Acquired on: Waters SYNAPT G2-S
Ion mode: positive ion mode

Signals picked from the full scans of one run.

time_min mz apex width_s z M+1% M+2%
11.27 672.364 8.0e2 4 - - -
11.27 595.666 7.6e2 4 - - -
11.27 668.035 6.6e2 4 - - -
11.27 635.344 6.6e2 8 - - -
11.27 857.450 6.4e2 5 - - -
11.27 679.701 6.2e2 2 - - -
11.27 681.359 6.2e2 4 - - -
11.28 733.408 1.1e3 7 2 98 -
11.28 773.940 8.0e2 4 - - -
11.28 775.919 7.3e2 6 - - -
11.28 718.396 6.9e2 6 - - -
11.28 828.455 6.7e2 3 - - -
11.28 844.947 6.2e2 4 - - -
11.28 830.461 1.2e3 3 2 71 -
11.28 740.390 9.6e2 7 - - -
11.28 726.409 9.4e2 6 2 76 -
11.28 850.937 7.1e2 4 - - -
11.28 581.669 6.7e2 2 - - -
11.28 595.337 9.3e2 9 - - -
11.28 794.907 8.7e2 4 - - -
11.28 668.696 8.6e2 5 - - -
11.28 891.980 8.5e2 3 - - -
11.28 851.954 8.4e2 5 - - -
11.28 660.366 7.8e2 5 - - -
11.28 633.014 7.2e2 1 - - -
11.28 857.943 7.2e2 4 - - -
11.28 683.699 7.0e2 3 - - -
11.28 682.418 6.9e2 3 - - -
11.28 725.408 6.9e2 6 - - -
11.28 674.688 6.5e2 3 - - -
11.28 832.456 6.2e2 1 - - -
11.28 562.642 6.0e2 1 - - -
11.29 850.446 1.2e3 7 - - -
11.29 844.455 1.2e3 3 - - -
11.29 774.437 1.1e3 1 - - -
11.29 632.350 9.8e2 5 - - -
11.29 747.382 8.2e2 7 - - -
11.29 553.320 8.2e2 6 - - -
11.29 830.957 7.9e2 9 1 68 -
11.29 665.367 7.4e2 5 - - -
11.29 595.990 6.9e2 3 - - -
11.29 628.335 6.9e2 2 - - -
11.29 842.441 6.2e2 5 - - -
11.29 636.342 9.9e2 7 - - -
11.29 669.362 9.8e2 4 - - -
11.29 787.931 8.9e2 2 - - -
11.29 631.341 7.9e2 3 - - -
11.29 626.674 7.5e2 11 - - -
11.29 704.381 6.5e2 2 - - -
11.29 849.453 6.0e2 4 - - -
11.29 898.485 6.0e2 10 2 108 -
11.30 599.328 1.1e3 5 3 83 -
11.30 589.666 9.4e2 7 - - -
11.30 585.333 8.5e2 1 - - -
11.30 633.352 8.0e2 3 - - -
11.30 591.336 7.8e2 10 - - -
11.30 858.441 7.7e2 9 - - -
11.30 600.662 7.5e2 1 - - -
11.30 623.679 7.0e2 2 - - -
11.30 674.355 6.7e2 4 - - -
11.30 768.450 6.3e2 10 - - -
11.30 782.419 6.1e2 6 - - -
11.30 604.326 1.1e3 1 - - -
11.30 622.021 9.7e2 10 - - -
11.30 673.366 9.6e2 1 - - -
11.30 817.448 8.1e2 2 - - -
11.30 823.973 7.9e2 3 - - -
11.30 780.430 7.8e2 10 - - -
11.30 786.920 7.6e2 6 - - -
11.30 557.975 7.5e2 4 3 106 -
11.30 664.356 7.0e2 2 - - -
11.30 787.909 6.9e2 2 - - -
11.30 885.488 6.5e2 1 2 87 -
11.30 642.338 6.2e2 1 - - -
11.30 558.987 6.0e2 2 - - -
11.30 669.029 9.5e2 10 - - -
11.30 837.945 8.7e2 12 2 93 -
11.30 663.358 8.4e2 8 - - -
11.30 549.321 6.7e2 10 - - -
11.31 637.336 9.8e2 7 - - -
11.31 796.420 9.4e2 9 2 91 -
11.31 831.458 8.7e2 8 - - -
11.31 635.334 8.4e2 4 - - -
11.31 725.377 7.9e2 13 - - -
11.31 709.378 7.8e2 3 - - -
11.31 586.010 7.3e2 3 - - -
11.31 670.030 7.2e2 3 - - -
11.31 788.440 6.4e2 7 - - -
11.31 765.927 6.3e2 4 - - -
11.31 703.390 6.0e2 6 - - -
11.31 683.699 6.0e2 4 - - -
11.31 829.464 1.3e3 6 - - -
11.31 789.423 1.2e3 13 2 49 -
11.31 787.920 1.2e3 4 - - -
11.31 773.925 9.0e2 8 - - -
11.31 835.454 8.2e2 4 - - -
11.31 600.000 7.7e2 6 - - -
11.31 726.403 7.6e2 4 - - -
11.31 584.992 6.0e2 5 - - -
11.32 594.661 9.2e2 6 - - -
11.32 589.999 7.8e2 4 - - -
11.32 669.043 7.4e2 8 - - -
11.32 782.927 7.2e2 4 - - -
11.32 716.382 6.8e2 5 - - -
11.32 899.480 5.9e2 3 - - -
11.34 775.437 1.0e3 9 - - -
11.34 843.964 9.6e2 14 2 130 -
11.34 697.384 7.1e2 5 - - -
11.34 641.001 6.8e2 3 - - -
11.34 905.986 6.2e2 9 - - -
11.34 803.419 6.1e2 5 - - -
11.35 628.009 1.1e3 5 - - -
11.35 590.671 1.0e3 4 - - -
11.35 631.680 9.3e2 11 - - -
11.35 851.442 9.1e2 13 1 66 -
11.35 596.002 8.1e2 4 - - -
11.35 679.362 7.1e2 4 - - -
11.35 739.384 6.2e2 5 - - -
11.35 837.973 6.2e2 7 - - -
11.35 642.368 5.9e2 5 - - -
11.35 586.340 1.2e3 4 - - -
11.35 581.001 1.0e3 3 3 55 -
11.35 637.352 1.0e3 1 - - -
11.35 636.357 1.0e3 3 3 62 -
11.35 857.433 9.0e2 2 - - -
11.35 906.986 7.5e2 3 - - -
11.35 795.918 7.2e2 12 - - -
11.35 630.682 6.3e2 4 - - -
11.35 781.948 6.1e2 3 - - -
11.35 590.994 6.1e2 7 - - -
11.35 831.462 5.9e2 3 - - -
11.35 635.681 5.9e2 2 - - -
11.35 851.461 8.6e2 8 2 79 -
11.35 641.340 8.4e2 4 3 65 -
11.35 669.382 8.0e2 3 - - -
11.35 637.678 7.6e2 8 3 59 -
11.35 667.701 7.2e2 6 - - -
11.35 608.991 6.7e2 1 - - -
11.35 849.439 6.7e2 5 - - -
11.35 628.681 6.4e2 9 - - -
11.36 608.383 1.2e3 5 - - -
11.36 623.020 1.0e3 11 - - -
11.36 824.468 7.3e2 6 - - -
11.36 828.444 6.8e2 4 - - -
11.36 795.424 1.0e3 9 - - -
11.37 837.456 1.1e3 3 - - -
11.37 845.463 1.1e3 6 - - -
11.37 683.366 8.3e2 2 - - -
11.37 711.400 8.1e2 2 - - -
11.37 773.939 7.6e2 4 - - -
11.37 897.983 6.5e2 9 - - -
11.37 604.323 6.2e2 4 - - -
11.37 892.499 6.0e2 2 2 107 -
11.37 650.364 8.6e2 1 - - -
11.37 898.989 7.9e2 7 - - -
11.37 591.011 7.1e2 5 - - -
11.37 681.035 6.6e2 3 - - -
11.37 906.479 6.3e2 4 - - -
11.37 843.457 1.1e3 2 - - -
11.37 627.024 9.4e2 1 - - -
11.37 627.681 8.1e2 13 - - -
11.37 850.451 7.2e2 3 2 62 -
11.38 586.673 8.1e2 4 3 71 -
11.38 844.975 7.9e2 7 - - -
11.38 732.887 7.2e2 2 - - -
11.38 669.717 6.8e2 3 - - -
11.38 802.912 6.3e2 10 2 70 -
11.38 774.944 6.2e2 3 - - -
11.38 718.406 8.3e2 2 - - -
11.38 623.688 7.7e2 3 - - -
11.38 703.404 6.9e2 1 - - -
11.38 649.358 6.8e2 1 - - -
11.38 668.703 6.7e2 5 - - -
11.38 726.391 6.6e2 3 - - -
11.38 659.380 6.1e2 3 - - -
11.38 695.389 6.0e2 3 - - -
11.38 905.975 5.9e2 2 - - -
11.39 672.360 8.5e2 3 - - -
11.39 884.994 8.5e2 2 - - -
11.39 641.997 8.3e2 2 - - -
11.39 899.990 7.9e2 13 - - -
11.39 830.456 7.9e2 7 - - -
11.39 626.015 7.8e2 2 - - -
11.39 640.676 7.4e2 3 - - -
11.39 627.694 9.4e2 5 - - -
11.39 637.346 8.0e2 2 - - -
11.39 677.365 7.2e2 1 3 109 -
11.39 851.949 6.8e2 1 2 86 -
11.39 850.438 6.7e2 3 - - -
11.39 595.678 6.0e2 3 - - -
11.40 632.348 1.2e3 2 - - -
11.40 715.385 8.6e2 4 - - -
11.40 636.694 7.2e2 2 - - -
11.40 642.019 7.1e2 11 - - -
11.40 774.929 6.9e2 2 2 91 -
11.40 633.343 6.6e2 3 - - -
11.40 677.689 6.4e2 3 1 61 -
11.40 668.039 6.0e2 4 - - -
11.40 590.665 1.0e3 1 1 42 -
11.40 118.087 9.6e2 33 - - -
11.40 837.465 8.6e2 11 - - -
11.40 724.382 8.2e2 3 - - -
11.40 585.001 7.3e2 14 - - -
11.40 589.327 7.2e2 2 - - -
11.40 780.936 7.1e2 5 - - -
11.40 413.235 6.7e2 3 - - -
11.40 678.370 9.5e2 6 3 89 -
11.40 628.351 9.2e2 18 3 65 -
11.40 719.385 8.0e2 8 - - -
11.40 674.028 7.9e2 12 - - -
11.40 669.029 7.7e2 4 - - -
11.40 669.373 7.5e2 2 - - -
11.40 464.253 7.1e2 5 - - -
11.40 622.354 6.5e2 4 - - -
11.40 725.375 6.2e2 4 1 70 -
11.40 673.023 6.2e2 4 - - -
11.40 775.421 5.9e2 2 - - -
11.41 638.348 1.0e3 2 - - -
11.41 829.462 9.6e2 7 2 67 -
11.41 635.346 9.1e2 5 - - -
11.41 843.951 8.6e2 1 - - -
11.41 706.382 7.9e2 4 - - -
11.41 623.351 7.2e2 2 - - -
11.41 654.368 7.0e2 4 - - -
11.41 692.400 6.8e2 3 - - -
11.41 774.440 6.6e2 6 - - -
11.41 637.018 1.1e3 5 - - -
11.41 674.044 8.3e2 3 - - -
11.41 557.985 7.3e2 2 - - -
11.41 631.356 6.3e2 4 - - -
11.41 580.337 6.0e2 2 - - -
11.42 594.670 6.5e2 4 - - -
11.42 715.049 6.4e2 3 - - -
11.42 828.453 9.4e2 4 - - -
11.42 674.367 8.8e2 3 - - -
11.42 702.374 6.5e2 2 - - -
11.42 628.021 1.1e3 1 - - -
11.42 837.475 7.5e2 4 - - -
11.42 684.364 6.8e2 2 - - -
11.42 588.998 6.5e2 3 - - -
11.42 773.938 6.5e2 2 - - -
11.43 631.345 9.4e2 1 - - -
11.43 664.378 8.9e2 2 3 81 -
11.43 851.958 7.7e2 3 - - -
11.43 674.378 7.4e2 2 - - -
11.43 623.366 7.2e2 2 - - -
11.43 692.350 6.1e2 2 - - -
11.43 852.448 6.0e2 3 - - -
11.43 632.011 8.4e2 2 - - -
11.43 850.452 7.8e2 3 - - -
11.43 533.339 7.4e2 3 - - -
11.43 679.041 7.1e2 3 - - -
11.43 591.002 7.0e2 3 - - -
11.44 641.349 9.5e2 5 - - -
11.44 630.679 7.3e2 3 - - -
11.44 836.470 7.3e2 5 - - -
11.44 673.041 7.2e2 2 - - -
11.44 553.315 6.1e2 4 - - -
11.44 712.392 5.9e2 3 1 72 -
11.44 673.701 1.0e3 3 - - -
11.44 632.025 8.6e2 7 - - -
11.44 595.335 8.2e2 2 - - -
11.44 599.664 7.2e2 5 - - -
11.44 646.343 6.9e2 3 3 66 -
11.44 662.366 6.7e2 1 - - -
11.44 663.036 6.7e2 3 - - -
11.44 767.436 6.7e2 1 - - -
11.44 472.766 6.4e2 8 - - -
11.44 678.356 1.1e3 2 - - -
11.44 622.685 8.4e2 4 3 89 -
11.44 697.401 7.4e2 6 - - -
11.44 711.409 6.5e2 3 - - -
11.44 836.451 6.2e2 4 - - -
11.44 899.496 6.2e2 2 - - -
11.45 636.353 9.6e2 2 - - -
11.45 669.044 9.3e2 2 - - -
11.45 703.396 8.9e2 3 - - -
11.45 637.358 8.0e2 7 - - -
11.45 599.337 7.9e2 4 - - -
11.45 659.354 7.6e2 2 - - -
11.45 739.400 6.9e2 4 - - -
11.45 673.711 6.7e2 2 - - -
11.45 759.431 6.4e2 3 - - -
11.45 631.017 6.3e2 10 - - -
11.45 626.687 6.1e2 5 - - -
11.45 789.440 5.9e2 4 - - -
11.45 702.398 1.1e3 2 - - -
11.45 725.391 7.5e2 7 1 69 -
11.45 719.379 7.5e2 3 - - -
11.45 696.388 6.2e2 1 - - -
11.45 665.038 5.9e2 4 - - -
11.46 709.384 7.7e2 9 - - -
11.46 631.692 7.4e2 9 - - -
11.46 632.679 6.4e2 7 - - -
11.46 787.417 6.1e2 3 - - -
11.46 766.438 6.0e2 2 - - -
11.46 413.238 5.9e2 10 - - -
11.46 663.371 5.9e2 4 - - -
11.46 642.358 9.5e2 3 - - -
11.46 604.325 7.5e2 3 - - -
11.46 618.020 6.5e2 4 - - -
11.46 710.398 8.6e2 7 - - -
11.46 718.380 6.8e2 3 - - -
11.47 443.763 7.0e2 3 - - -
11.47 851.447 6.8e2 5 2 89 -
11.47 591.008 6.5e2 2 - - -
11.47 594.328 6.4e2 4 - - -
11.47 626.349 6.4e2 3 - - -
11.47 637.348 1.0e3 4 - - -
11.47 628.025 9.4e2 3 - - -
11.47 669.709 9.3e2 3 - - -
11.47 642.013 9.0e2 1 3 144 -
11.47 650.353 7.4e2 6 - - -
11.47 655.366 6.5e2 4 - - -
11.47 603.322 6.3e2 6 - - -
11.48 632.358 9.1e2 4 - - -
11.48 635.342 8.3e2 1 - - -
11.48 678.370 6.7e2 5 - - -
11.48 599.322 6.3e2 4 - - -
11.48 586.678 6.2e2 5 - - -
11.48 662.356 6.2e2 2 - - -
11.48 627.336 8.8e2 10 - - -
11.48 622.022 6.9e2 5 - - -
11.48 620.347 9.4e2 4 2 70 -
11.48 590.339 8.2e2 2 - - -
11.48 642.365 8.2e2 2 - - -
11.48 673.375 7.8e2 7 - - -
11.48 641.680 7.5e2 8 - - -
11.48 609.326 6.6e2 5 - - -
11.48 906.995 6.0e2 3 - - -
11.49 674.041 7.4e2 4 - - -
11.49 591.332 9.0e2 5 - - -
11.49 532.293 8.7e2 5 - - -
11.49 649.344 8.1e2 5 - - -
11.49 626.680 7.5e2 2 - - -
11.49 668.038 7.0e2 2 3 151 -
11.49 628.014 6.8e2 5 - - -
11.49 581.331 6.0e2 1 - - -
11.50 617.686 7.0e2 4 - - -
11.50 503.793 6.3e2 11 - - -
11.50 665.048 6.2e2 2 - - -
11.50 829.454 6.2e2 6 - - -
11.50 613.342 7.7e2 4 - - -
11.50 718.395 7.2e2 3 - - -
11.50 710.387 7.1e2 5 2 82 -
11.50 596.331 6.9e2 4 - - -
11.50 704.401 6.8e2 6 - - -
11.50 650.347 6.1e2 4 - - -
11.50 838.460 6.0e2 1 - - -
11.50 673.034 6.0e2 2 - - -
11.50 673.706 6.3e2 3 1 67 -
11.51 523.781 7.4e2 7 - - -
11.51 611.832 6.4e2 3 - - -
11.51 627.342 8.2e2 3 - - -
11.51 599.660 7.3e2 2 - - -
11.51 633.339 7.3e2 2 - - -
11.51 586.328 6.0e2 4 - - -
11.52 486.266 1.2e3 5 - - -
11.52 584.325 8.5e2 3 - - -
11.52 539.307 7.1e2 1 - - -
11.52 635.356 7.0e2 3 - - -
11.52 844.455 6.6e2 8 - - -
11.52 236.168 6.3e2 14 - - -
11.52 710.396 9.5e2 2 - - -
11.52 672.363 9.3e2 5 - - -
11.52 703.404 9.2e2 3 - - -
11.52 664.380 8.6e2 1 - - -
11.52 435.752 6.9e2 4 - - -
11.52 668.364 6.5e2 7 3 76 -
11.52 665.367 6.2e2 9 3 64 -
11.52 555.314 6.2e2 3 - - -
11.52 705.392 6.1e2 3 - - -
11.52 576.319 1.0e3 1 - - -
11.52 348.237 6.3e2 5 - - -
11.53 641.332 7.7e2 2 - - -
11.53 693.369 7.6e2 3 - - -
11.53 752.405 6.3e2 2 - - -
11.53 149.024 6.1e2 42 - - -
11.53 669.374 1.0e3 2 - - -
11.53 545.787 6.8e2 2 - - -
11.53 725.378 6.7e2 6 - - -
11.53 640.681 6.6e2 4 - - -
11.53 703.391 6.5e2 3 - - -
11.53 663.363 6.1e2 7 - - -
11.54 632.348 9.2e2 4 - - -
11.54 605.328 8.6e2 11 - - -
11.54 631.682 7.2e2 3 - - -
11.54 679.356 6.7e2 7 - - -
11.54 694.372 6.5e2 3 - - -
11.54 772.924 8.3e2 1 1 42 -
11.54 717.386 8.3e2 2 - - -
11.54 715.387 7.6e2 6 - - -
11.54 759.421 6.5e2 1 - - -
11.54 780.926 6.2e2 4 - - -
11.54 591.346 6.0e2 5 - - -
11.54 599.333 8.9e2 7 - - -
11.54 701.393 6.0e2 7 - - -
11.55 672.370 9.1e2 5 - - -
11.55 634.340 8.8e2 2 - - -
11.55 716.386 8.5e2 7 - - -
